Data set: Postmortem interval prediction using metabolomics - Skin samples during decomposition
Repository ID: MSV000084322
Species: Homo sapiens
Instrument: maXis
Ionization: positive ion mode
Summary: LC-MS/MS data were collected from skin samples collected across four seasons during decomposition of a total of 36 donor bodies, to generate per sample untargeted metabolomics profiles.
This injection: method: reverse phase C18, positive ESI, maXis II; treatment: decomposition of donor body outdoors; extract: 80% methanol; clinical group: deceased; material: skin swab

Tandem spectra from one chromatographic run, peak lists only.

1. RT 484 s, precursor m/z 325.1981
**>30%** 325.1956
**<10%** 109.0963 / 123.1228 / 140.1171 / 185.0658 / 233.1071 / 254.1732 / 256.2753 / 264.1975 / 303.2768 / 323.2944

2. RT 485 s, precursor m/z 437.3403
**>30%** 437.3416
**<10%** 123.1191 / 127.0862 / 169.1108 / 175.1459 / 180.0967 / 181.0918 / 191.1865 / 206.1726 / 225.1619 / 233.1395 / 233.1607 / 241.1195 / 247.1477 / 249.1449 / 255.0798 / 263.2381 / 264.1859 / 277.2492 / 280.2026 / 280.2195 / 281.1656 / 281.1959 / 298.2842 / 301.2252 / 303.2755 / 305.0934 / 326.3027 / 383.3366 / 393.3095 / 399.3723 / 401.2949 / 401.3445 / 419.3495 / 420.4112 / 421.1973

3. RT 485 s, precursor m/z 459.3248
**>30%** 459.3217
**10-30%** 297.2782 / 457.3698
**<10%** 143.0716 / 164.1570 / 175.1126 / 176.0564 / 201.0681 / 201.0874 / 201.1155 / 202.1084 / 204.1063 / 215.1242 / 233.0771 / 275.2826 / 275.9448 / 293.2849 / 294.2208 / 301.2215 / 303.2223 / 305.1947 / 314.2665 / 337.2930 / 379.3028 / 411.3425 / 413.3466 / 425.3634 / 429.2618 / 439.3221 / 439.3503 / 440.2719 / 440.3662 / 442.3435 / 445.3352 / 456.3415 / 457.2815

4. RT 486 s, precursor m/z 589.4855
**>30%** 589.4772
**10-30%** 227.1335 / 275.2238 / 293.2122 / 306.1822 / 477.3866 / 571.4480 / 587.3803 / 587.4273
**<10%** 93.0667 / 107.0857 / 197.1407 / 217.1493 / 219.2080 / 244.2085 / 257.1713 / 261.2119 / 265.1092 / 269.1256 / 291.1360 / 291.1953 / 295.1841 / 303.2846 / 308.2251 / 311.2222 / 327.2931 / 335.2281 / 339.2545 / 455.3545 / 455.3816 / 458.3931 / 463.3727 / 501.3321 / 571.4910 / 572.4839 / 587.4828

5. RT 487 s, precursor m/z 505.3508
**>30%** 123.1120 / 151.0733 / 170.1671 / 181.1086 / 189.1085 / 207.1084 / 210.1107 / 215.1546 / 228.1980 / 249.1066 / 268.1356 / 299.0990 / 309.2898 / 319.2279 / 322.2741 / 336.2373 / 373.3660 / 463.3461 / 464.2757 / 465.3749 / 488.4340 / 503.3293
**10-30%** 222.1553 / 224.1938 / 229.1284 / 246.1410 / 249.1334 / 310.2777 / 321.2534 / 345.2379 / 355.3851 / 423.3246 / 469.2604 / 481.3446 / 491.3677 / 502.3789

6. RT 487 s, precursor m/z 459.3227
**>30%** 201.1074 / 297.2794 / 459.3286
**10-30%** 113.0904 / 160.1220 / 162.1207 / 190.1607 / 201.1507 / 205.1986 / 223.0683 / 229.1844 / 231.2124 / 235.1755 / 239.2410 / 274.0824 / 275.1582 / 297.2063 / 298.2417 / 298.2701 / 303.2356 / 313.2724 / 315.2954 / 439.3378 / 440.3474 / 441.2509 / 457.3576
**<10%** 105.0551 / 229.1446 / 261.1568 / 269.2343 / 275.2505 / 293.1342 / 353.3022 / 357.2836 / 373.3498 / 456.3107

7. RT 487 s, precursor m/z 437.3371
**>30%** 437.3428
**10-30%** 121.1096 / 125.1296 / 158.1518 / 161.0852 / 196.1308 / 199.1142 / 213.1410 / 258.0791 / 279.1709 / 284.1852 / 298.1504 / 413.3000 / 419.3820 / 420.3253 / 421.3509 / 434.3633 / 435.2472 / 435.2846 / 435.3145
**<10%** 151.1467 / 183.1320 / 218.1887 / 240.2320 / 257.2329 / 273.1736 / 278.2624 / 297.2647 / 308.2867 / 313.1379 / 349.2663 / 354.2447 / 419.3381 / 423.3966 / 435.6816

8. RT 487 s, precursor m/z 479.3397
**>30%** 128.0630 / 143.0888 / 156.0914 / 169.1261 / 189.1665 / 193.1558 / 227.1031 / 244.1751 / 248.2207 / 263.1861 / 279.1383 / 303.2169 / 304.2113 / 313.2754 / 337.2638 / 439.3125 / 476.3321 / 477.3497 / 477.3941
**10-30%** 201.2043 / 204.1725 / 217.1778 / 223.1295 / 240.1030 / 253.1300 / 263.2336 / 277.2037 / 294.1632 / 365.2502 / 367.2704 / 402.3120 / 434.2488 / 461.3297 / 462.1862 / 468.8539 / 472.4167

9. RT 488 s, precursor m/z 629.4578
**>30%** 313.2567 / 355.2124 / 373.2188 / 469.3512 / 611.4482
**10-30%** 139.0656 / 155.1055 / 175.0914 / 193.1037 / 213.1160 / 227.1221 / 227.1317 / 231.1076 / 243.0988 / 245.1239 / 246.2167 / 265.1743 / 274.2201 / 275.1977 / 275.2209 / 307.1908 / 309.2196 / 313.2791 / 314.2732 / 335.2238 / 356.2236 / 455.3638 / 469.3189 / 470.3291 / 483.3665 / 612.4400 / 613.4673 / 627.4445
**<10%** 173.0832 / 496.3727 / 626.5104

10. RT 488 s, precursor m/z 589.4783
**>30%** 411.3779 / 587.3050 / 587.3865
**10-30%** 91.0533 / 95.0900 / 163.0526 / 175.1476 / 179.0708 / 179.1263 / 189.0967 / 206.1437 / 211.0094 / 212.1348 / 233.1763 / 249.1667 / 261.1003 / 279.1802 / 279.2399 / 280.2352 / 283.2372 / 291.1330 / 292.1795 / 292.2015 / 293.1836 / 293.2089 / 306.1132 / 311.1915 / 329.2502 / 335.2274 / 337.2489 / 377.1736 / 449.3456 / 505.3791 / 552.4642 / 571.4587 / 572.4797

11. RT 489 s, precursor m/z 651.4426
**>30%** 337.1112 / 337.2742 / 633.5266 / 649.4094 / 649.4964 / 651.4382
**10-30%** 95.0909 / 167.1434 / 174.1194 / 179.1018 / 195.1389 / 197.1182 / 221.1947 / 243.2069 / 244.1190 / 253.2612 / 277.2135 / 279.1528 / 279.1812 / 279.2428 / 285.1597 / 286.1781 / 311.2914 / 323.2707 / 339.2817 / 339.3040 / 340.2995 / 353.2707 / 355.3076 / 409.2637 / 495.4240 / 522.3514 / 599.4974 / 615.5040 / 633.4660 / 648.3159

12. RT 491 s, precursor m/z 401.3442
**>30%** 399.3157 / 401.3469
**10-30%** 132.1054 / 141.0158 / 163.0494 / 168.0904 / 175.1074 / 185.1259 / 187.0211 / 187.1470 / 187.1845 / 195.1127 / 197.1187 / 213.1629 / 231.1645 / 234.1978 / 242.2039 / 266.2104 / 343.0933 / 365.3253 / 381.3682 / 399.1109 / 399.2287
**<10%** 157.0829 / 159.1233 / 207.1375 / 227.1350 / 332.3405 / 383.3188

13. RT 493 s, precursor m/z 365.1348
**>30%** 365.1306
**<10%** 82.9796 / 82.9918 / 85.1052 / 113.1364 / 125.1342 / 135.1244 / 141.1689 / 151.1093 / 181.0621 / 199.1465 / 223.1366 / 243.1021 / 249.1385 / 255.2126 / 349.2566 / 349.3225 / 359.3249 / 363.3140 / 363.3417

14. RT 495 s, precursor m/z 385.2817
**>30%** 105.0676 / 385.2761
**10-30%** 105.0433 / 106.0756 / 115.0762 / 157.1261 / 162.0905 / 171.1174 / 190.1687 / 207.1362 / 213.1367 / 213.1623 / 286.2471 / 326.3442 / 327.3529 / 383.2813
**<10%** 95.0906 / 211.1394 / 245.1316 / 256.2099 / 366.3941

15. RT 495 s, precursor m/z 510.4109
**>30%** 170.1212 / 171.1153 / 228.1581 / 229.1354 / 323.2979 / 508.3739 / 510.4143
**10-30%** 91.0442 / 93.0713 / 123.1127 / 167.1038 / 170.0863 / 177.9010 / 194.1562 / 198.1595 / 199.1088 / 208.1128 / 208.1301 / 213.1117 / 215.1320 / 229.1770 / 246.1514 / 248.1270 / 252.1800 / 255.1669 / 257.1689 / 264.2395 / 267.2805 / 313.2041 / 333.2416 / 335.2504 / 353.2934 / 354.2992 / 495.3946 / 507.3838 / 508.3363

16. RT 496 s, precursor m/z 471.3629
**>30%** 215.1294 / 297.2846 / 298.2821 / 471.3577
**10-30%** 93.0647 / 139.0602 / 155.0665 / 201.0037 / 201.1445 / 204.1159 / 216.0865 / 217.1047 / 219.1741 / 231.0890 / 235.2251 / 239.2289 / 264.2067 / 275.0852 / 297.2081 / 298.2206 / 311.2620 / 451.3689 / 452.3995 / 453.3337 / 453.3806 / 469.3344
**<10%** 181.1222 / 217.1466 / 239.1977 / 255.2136 / 263.2512 / 299.2832 / 426.2242 / 454.3652 / 469.3833

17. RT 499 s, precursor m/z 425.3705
**>30%** 95.0670 / 109.1020 / 121.1012 / 135.1201 / 149.1413 / 180.9850 / 189.1650 / 203.1821 / 229.1953 / 245.2150 / 423.3633 / 425.3751
**10-30%** 124.1131 / 158.0750 / 173.1358 / 177.1666 / 183.1160 / 191.1062 / 191.1768 / 200.1607 / 207.1602 / 218.1492 / 226.1766 / 231.2143 / 241.1916 / 241.2053 / 246.2327 / 259.2000 / 266.2340 / 271.2361 / 281.2402 / 293.2809 / 300.2104 / 407.3746 / 423.1665 / 423.4226

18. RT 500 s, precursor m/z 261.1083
**>30%** 261.1085
**<10%** 168.9623

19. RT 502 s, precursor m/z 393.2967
**>30%** 149.0246 / 393.2951
**10-30%** 167.0305
**<10%** 113.1341 / 145.0932 / 150.0261 / 168.0258 / 169.0392 / 171.1160 / 175.1481 / 187.1376 / 227.1875 / 231.2052 / 241.2012 / 253.1690 / 268.0134 / 270.9514 / 275.2142 / 279.1557 / 281.1458 / 281.1744 / 348.2768 / 351.3390 / 375.2896 / 391.2343 / 391.2678 / 391.2893 / 391.3647

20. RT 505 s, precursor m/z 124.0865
**>30%** 124.0846

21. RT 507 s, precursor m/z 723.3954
**>30%** 723.3935
**10-30%** 555.2031 / 667.3233 / 721.4854
**<10%** 101.0205 / 167.0233 / 168.1444 / 179.1280 / 224.1995 / 227.1207 / 254.1334 / 277.1364 / 311.2733 / 321.1660 / 369.3347 / 381.3057 / 409.1331 / 414.2855 / 421.2043 / 421.3505 / 451.3485 / 499.1476 / 521.2469 / 536.8861 / 556.1967 / 593.3121 / 602.3535 / 611.2405 / 611.3107 / 667.3738 / 668.3188 / 674.4954 / 720.5043 / 720.5573 / 721.3382 / 721.3944

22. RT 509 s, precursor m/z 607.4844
**>30%** 245.2237 / 275.2035 / 295.2300 / 311.2500 / 313.2722 / 337.2728 / 354.2689 / 571.4479 / 573.4678 / 589.4925 / 605.4365 / 607.4771
**10-30%** 83.0827 / 111.1017 / 178.1212 / 184.1679 / 187.1458 / 194.1146 / 195.0658 / 207.0916 / 213.1434 / 263.1076 / 267.1873 / 293.1353 / 326.1889 / 327.2394 / 335.2543 / 410.3721 / 543.2419 / 572.4819 / 573.5029 / 587.4576 / 590.4855 / 591.4763 / 604.4862 / 605.3669

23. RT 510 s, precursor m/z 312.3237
**>30%** 312.3235
**<10%** 91.0578 / 127.1066 / 183.1333 / 193.1107 / 272.1986 / 293.1884 / 294.2101 / 295.2306

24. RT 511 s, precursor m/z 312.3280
**>30%** 95.0894 / 97.0662 / 107.0632 / 137.0934 / 139.1065 / 169.1935 / 177.1237 / 275.1883 / 310.2544
**10-30%** 149.0592 / 175.1522

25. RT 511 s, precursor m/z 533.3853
**>30%** 531.3731 / 533.3831
**10-30%** 98.1036 / 119.0910 / 123.0300 / 142.1186 / 145.0958 / 177.1624 / 182.1626 / 185.1230 / 219.1949 / 235.2114 / 236.1691 / 244.1906 / 248.1649 / 249.1201 / 250.1819 / 252.1515 / 261.2497 / 277.2120 / 295.1505 / 295.2134 / 325.1967 / 339.2890 / 343.2464 / 373.2658 / 391.1669 / 398.3096 / 402.3809 / 405.3659 / 446.4034 / 530.4579 / 531.3167 / 531.4350 / 531.4706
**<10%** 351.2606

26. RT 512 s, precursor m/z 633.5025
**>30%** 337.2691 / 339.2836 / 353.2711 / 615.5010 / 616.5001 / 631.4613 / 631.5042
**10-30%** 95.0853 / 109.0990 / 169.1228 / 169.1564 / 197.1493 / 213.1505 / 233.1906 / 243.2074 / 245.2124 / 261.2004 / 261.2257 / 264.2329 / 277.2226 / 279.2030 / 279.2319 / 321.2636 / 323.2941 / 338.2624 / 339.2501 / 353.2320 / 354.2696 / 449.2867 / 599.4985 / 614.4561 / 615.4312 / 617.4282 / 617.4902 / 631.3909 / 631.4241

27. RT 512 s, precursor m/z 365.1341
**>30%** 365.1328
**<10%** 97.0952 / 105.0648 / 128.1419 / 151.1144 / 192.1066 / 226.1827 / 238.1622 / 243.0972 / 323.2649 / 326.2997 / 346.2980 / 348.1771 / 361.7119 / 363.1350 / 363.1934 / 363.2942

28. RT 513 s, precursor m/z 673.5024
**>30%** 671.4802 / 673.4991
**<10%** 96.0879 / 124.0868 / 139.0473 / 195.0727 / 204.1344 / 210.1450 / 221.1584 / 240.1259 / 261.2221 / 319.2011 / 323.1584 / 335.1964 / 336.2131 / 340.2852 / 356.2822 / 373.2161 / 373.2950 / 375.2542 / 377.2657 / 397.2465 / 415.2577 / 419.2448 / 481.3497 / 483.3717 / 519.4490 / 605.4755 / 634.5107 / 637.5164 / 653.4968 / 654.4901 / 657.5094 / 670.4592 / 670.5782 / 671.3386

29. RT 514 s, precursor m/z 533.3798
**>30%** 531.3519 / 533.3831
**10-30%** 157.0929
**<10%** 109.1008 / 119.0857 / 123.0810 / 132.0681 / 173.1372 / 182.1154 / 183.2035 / 190.1484 / 191.1654 / 192.0540 / 230.1087 / 236.1831 / 237.1948 / 239.0730 / 240.1773 / 243.1479 / 249.2696 / 253.1448 / 255.0927 / 262.2324 / 266.1798 / 273.1378 / 278.1953 / 296.2278 / 305.1955 / 338.2633 / 360.2170 / 400.3325 / 414.3415 / 499.4355 / 516.4464 / 530.2888 / 531.4555

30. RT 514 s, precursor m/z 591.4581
**>30%** 279.2286 / 589.4280 / 589.4678 / 591.4561
**10-30%** 171.1098 / 188.1245 / 189.0825 / 191.0348 / 206.1465 / 220.1316 / 283.1888 / 291.1680 / 296.2159 / 297.2455 / 298.2606 / 299.1885 / 303.1476 / 331.2216 / 335.2117 / 336.2616 / 337.1812 / 341.3467 / 374.2585 / 405.3276 / 571.4468 / 588.4309 / 589.3139
**<10%** 143.0453 / 231.2108 / 240.1493 / 249.1535 / 271.1202 / 309.2425 / 447.2033 / 497.4138 / 588.3948
